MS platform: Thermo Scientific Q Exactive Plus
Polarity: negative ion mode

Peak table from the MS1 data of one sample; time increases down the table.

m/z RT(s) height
689.2276 568 2.1e5
241.1085 568 1.9e5
315.1278 568 1.0e5
611.2854 569 6.5e5
674.3197 569 3.4e5
625.2804 569 3.1e5
657.2904 569 2.9e5
131.0715 569 2.2e5
91.0037 569 2.0e5
147.3275 569 1.5e5
131.1831 569 1.2e5
465.1455 569 1.0e5
89.0245 569 9.5e5
530.2798 570 5.5e5
649.3080 570 2.8e5
101.0245 570 2.5e5
427.1797 570 1.6e5
512.2693 571 6.2e5
146.9661 572 4.3e5
316.1355 572 1.8e5
522.3082 572 2.8e5
272.0934 572 1.3e5
587.2884 572 1.2e5
695.3139 573 1.0e6
112.9857 573 1.0e6
676.3382 573 2.6e5
712.3045 573 1.0e5
619.2615 573 1.6e5
385.0937 573 9.8e4
339.1091 574 1.4e5
521.3245 574 9.2e4
526.2490 574 1.2e5
146.9662 575 5.4e5
273.1714 575 1.6e5
565.3238 576 4.1e5
530.2803 576 3.0e5
815.4169 577 6.0e5
146.9662 577 5.7e5
301.0360 578 1.0e5
499.3287 578 2.6e5
693.3350 578 2.2e5
529.3395 578 9.9e4
487.2381 579 1.3e5
413.2553 579 1.1e5
535.3405 579 1.0e5
413.2012 580 1.1e5
739.3403 581 8.9e5
536.3237 581 8.9e5
229.1449 581 3.7e5
663.2877 582 1.5e5
416.2660 582 1.3e5
469.2813 582 9.2e4
301.2026 583 3.5e5
422.1862 583 1.4e5
508.3289 584 3.5e5
266.5889 584 9.7e4
418.2818 584 7.8e5
435.2719 584 4.0e5
527.3237 584 1.3e5
359.1146 584 1.0e5
437.2024 585 1.4e5
350.1650 585 1.3e5
458.2768 585 4.6e5
565.3237 586 3.4e5
737.3613 586 1.9e5
363.1458 586 1.3e5
289.1564 586 1.1e5
149.0610 587 2.9e5
307.0731 587 1.9e5
483.3335 587 1.7e5
146.9662 587 5.6e5
513.3442 588 2.1e5
375.1820 588 1.1e5
129.9760 588 1.0e5
569.3344 588 9.9e4
783.3895 588 8.0e5
453.2865 588 2.9e5
526.2491 588 1.2e5
362.1651 589 1.5e5
464.3025 589 4.2e5
514.2854 589 3.0e5
499.3288 589 1.6e5
587.2887 589 1.1e5
707.3144 590 1.2e5
452.3027 590 9.8e4
407.2810 591 2.1e5
807.5233 591 1.9e5
413.2011 592 2.6e5
528.2647 593 3.1e5
478.3183 593 1.4e5
781.4102 593 1.3e5
281.1400 593 1.8e5
458.2768 594 4.4e5
491.2638 594 1.7e5
486.2715 594 1.5e5
508.2924 594 1.0e5
413.1649 594 1.1e5
359.1719 594 1.0e5
827.4172 595 6.7e5
468.2148 595 3.7e5
569.3341 596 4.3e5
539.1683 596 1.1e5
445.1905 596 9.9e4
392.2120 596 2.1e5
279.6149 596 1.2e5
619.3146 597 1.5e5
317.1512 597 1.4e5
751.3625 597 1.1e5
544.3403 598 2.7e5
412.1806 599 6.5e5
825.4382 599 1.3e5
405.1564 599 1.2e5
565.3238 600 6.1e5
451.2709 600 1.7e5
190.9289 600 5.7e5
146.9389 600 3.3e5
187.8614 600 2.4e5
214.8805 600 1.9e5
189.8585 600 1.5e5
466.1992 600 1.1e5
207.9191 600 1.0e5
411.2396 601 1.1e5
871.4699 601 5.6e5
336.1460 601 1.2e5
397.1697 602 2.2e5
513.3442 602 4.6e5
415.2169 602 9.6e4
535.3764 603 3.8e5
468.2149 604 3.7e5
485.2223 605 3.0e5
487.2381 605 2.1e5
400.1442 605 9.2e4
423.2758 605 4.9e5
869.4903 605 1.5e5
477.2717 606 2.7e5
557.2909 606 2.2e5
162.8394 606 1.6e5
572.3267 606 1.3e5
831.5872 606 1.1e5
146.9662 606 9.4e5
211.1343 606 2.4e5
429.1957 606 1.3e5
619.4221 607 2.5e5
514.2793 607 2.0e5
97.4389 607 1.5e5
915.4982 607 5.5e5
629.2620 607 4.2e5
610.3599 607 2.0e5
507.2058 607 1.5e5
868.5292 607 1.4e5
552.2027 607 1.3e5
932.4887 607 1.2e5
465.2390 607 9.6e4
90.6212 608 9.5e5
492.2588 608 8.4e5
536.3234 608 6.2e5
90.7327 608 4.8e5
90.6196 608 3.6e5
505.2574 608 1.9e5
101.8215 608 1.9e5
491.2867 608 1.9e5
493.3276 608 1.8e5
90.7311 608 1.7e5
497.3127 608 1.7e5
97.4402 608 1.4e5
90.8442 608 1.3e5
521.2745 608 1.3e5
407.0106 608 1.1e5
113.3230 608 1.1e5
341.1975 608 9.9e4
450.2979 608 9.8e4
565.3233 609 4.5e5
84.0092 609 2.0e5
553.2109 609 1.8e5
84.0077 609 1.0e5
497.3491 609 1.3e5
543.2558 609 9.3e4
504.2934 610 1.9e5
485.2698 610 1.0e5
89.0246 610 9.0e5
839.4415 610 1.0e5
281.0887 611 3.2e5
483.3335 611 1.2e5
478.3180 611 3.6e5
551.2693 611 1.1e5
913.5191 611 9.7e4
509.2697 612 8.7e5
563.3820 612 2.6e5
366.1750 612 1.3e5
345.0621 612 2.2e5
403.1406 612 1.4e5
959.5090 613 4.5e5
373.1874 615 1.6e5
381.2289 615 1.5e5
512.2694 615 9.9e4
513.3443 616 1.5e5
146.9662 616 5.4e5
464.3025 617 2.4e5
508.3289 617 1.7e5
511.3285 617 1.3e5
1003.5370 619 4.0e5
429.1959 619 2.9e5
421.2602 619 2.2e5
485.1860 619 1.8e5
467.2657 619 1.7e5
539.3236 619 6.1e5
450.2981 620 1.1e5
499.3284 620 1.1e5
325.2027 620 1.2e5
569.3162 620 1.1e5
497.3493 620 9.2e4
498.2904 621 6.3e5
478.3182 621 4.6e5
271.1558 622 9.0e4
384.2512 622 1.2e5
430.2277 623 1.2e5
293.1038 623 7.0e5
364.1808 623 1.6e5
480.2974 623 1.1e5
146.9662 624 5.4e5
272.1299 624 4.3e5
1047.5654 624 3.3e5
413.2012 624 2.4e5
506.3496 624 1.2e5
484.2748 625 3.0e5
485.2224 625 6.9e5
347.2447 625 1.6e5
225.1138 626 6.0e5
1091.5726 629 2.9e5
343.2133 629 1.2e5
425.3030 629 1.2e5
178.9782 629 9.8e4
299.1408 630 1.6e5
214.8806 630 1.4e5
317.1513 630 1.3e5
255.1510 630 1.2e5
731.3874 630 1.1e5
426.1965 630 1.0e6
607.3150 630 4.5e5
458.2768 630 1.0e5
480.2150 631 2.3e5
329.2341 631 1.4e5
356.1760 631 1.1e5
392.2121 632 2.8e5
492.2979 632 9.5e4
1135.5999 633 2.5e5
529.3394 633 1.5e5
146.9663 634 5.5e5
453.2874 634 2.5e5
497.3495 634 1.2e5
227.1295 634 9.1e4
456.1706 635 1.1e5
405.2650 635 3.0e5
473.2530 635 9.4e4
146.9662 636 6.2e5
271.0618 636 1.0e6
485.2224 636 2.4e5
397.1698 637 1.1e5
1179.6270 638 1.7e5
492.2978 638 1.2e5
497.3131 638 9.6e4
146.9663 638 5.7e5
411.2396 638 4.6e5
531.3009 639 2.0e5
482.2311 639 1.7e5
553.3395 639 9.7e4
456.2612 640 9.9e5
379.2134 640 1.7e5
570.3448 640 2.3e5
129.9760 640 1.0e5
393.2656 640 9.7e4
485.1862 641 2.6e5
437.2670 641 1.3e5
1091.5734 641 9.7e4
430.2278 641 1.0e5
387.2034 642 2.7e5
215.1294 642 8.8e5
513.3445 643 2.8e5
514.2856 644 2.1e5
357.0872 644 1.2e5
371.1179 645 2.1e5
492.3343 645 1.4e5
427.1805 645 2.8e5
453.2869 645 2.7e5
404.1262 645 1.2e5
1135.6005 645 9.6e4
461.2768 645 9.2e4
327.2184 646 6.8e5
607.3150 646 6.0e5
423.2758 647 8.6e5
146.9663 647 5.9e5
499.3286 647 1.9e5
491.2637 647 1.5e5
486.2715 647 1.3e5
508.2923 647 9.2e4
405.2654 649 1.2e5
505.3295 649 1.7e5
223.1016 649 1.1e5
478.2950 649 9.9e4
415.1443 650 2.1e5
411.1857 650 1.3e5
496.2750 650 9.3e4
449.2555 651 1.3e5
467.2121 651 1.8e5
160.8423 651 1.5e5
285.0412 651 5.4e5
299.0569 651 1.9e5
493.2254 651 1.6e5
572.3276 652 1.4e5
499.3290 652 3.2e5
519.3455 652 1.8e5
487.2383 652 1.3e5
329.0675 653 5.3e5
248.0982 653 4.0e5
521.3243 654 1.0e6
293.1402 654 5.3e5
115.0402 654 1.3e5
487.2857 655 2.6e5
101.9810 655 2.0e5
415.2169 656 3.0e5
527.2695 656 1.4e5
467.2426 656 9.6e4
453.2868 657 7.5e5
511.2861 657 7.6e5
315.1360 657 2.9e5
423.2763 657 2.3e5
368.1913 657 1.0e5
587.2889 658 7.1e5
421.2720 658 2.2e5
273.1716 658 1.2e5
643.2787 659 2.2e5
485.2227 659 9.6e4
409.2241 659 2.5e5
513.3447 659 1.2e5
426.2145 659 1.1e5
487.2859 660 1.0e5
553.3218 661 3.8e5
478.3184 661 9.0e4
426.1967 662 1.5e5
201.1502 662 1.0e5
301.0725 663 3.9e5
483.3339 663 3.0e5
297.1138 663 2.1e5
491.2641 664 1.2e5
146.9663 664 7.1e5
315.1359 664 4.6e5
486.2718 664 2.0e5
403.2710 665 5.7e5
476.2717 665 4.4e5
283.1193 665 2.2e5
497.3129 665 1.9e5
430.2277 665 1.7e5
360.1098 665 1.5e5
831.5880 666 9.9e5
90.6199 666 8.7e5
242.1767 666 4.7e5
84.0091 666 3.4e5
464.1831 666 3.2e5
466.2658 666 2.7e5
525.2173 666 1.8e5
84.0077 666 1.7e5
414.2328 666 1.2e5
437.2549 666 1.1e5
116.9287 666 7.0e5
579.3301 666 4.3e5
113.3228 666 3.8e5
97.4402 666 3.8e5
90.9555 666 3.2e5
497.3490 666 3.1e5
505.2580 666 3.1e5
851.5943 666 3.0e5
215.0102 666 3.0e5
203.8936 666 2.8e5
859.6811 666 2.4e5
467.2420 666 2.2e5
531.3008 666 2.2e5
452.9720 666 2.0e5
407.0133 666 1.9e5
87.0089 666 1.7e5
93.0633 666 1.7e5
204.1447 666 1.6e5
868.5312 666 1.4e5
93.1750 666 1.3e5
490.2818 666 1.2e5
453.5943 666 1.0e5
117.9287 666 1.0e5
483.2976 666 9.6e4
191.0352 666 9.1e4
113.5737 666 9.0e4
97.4390 667 8.3e5
90.3971 667 3.7e5
101.8214 667 3.0e5
521.2741 667 2.9e5
407.5526 667 1.9e5
878.6150 667 1.7e5
96.9599 667 1.6e5
308.1382 667 1.5e5
413.2010 667 1.5e5
248.9219 667 1.2e5
548.2096 667 1.2e5
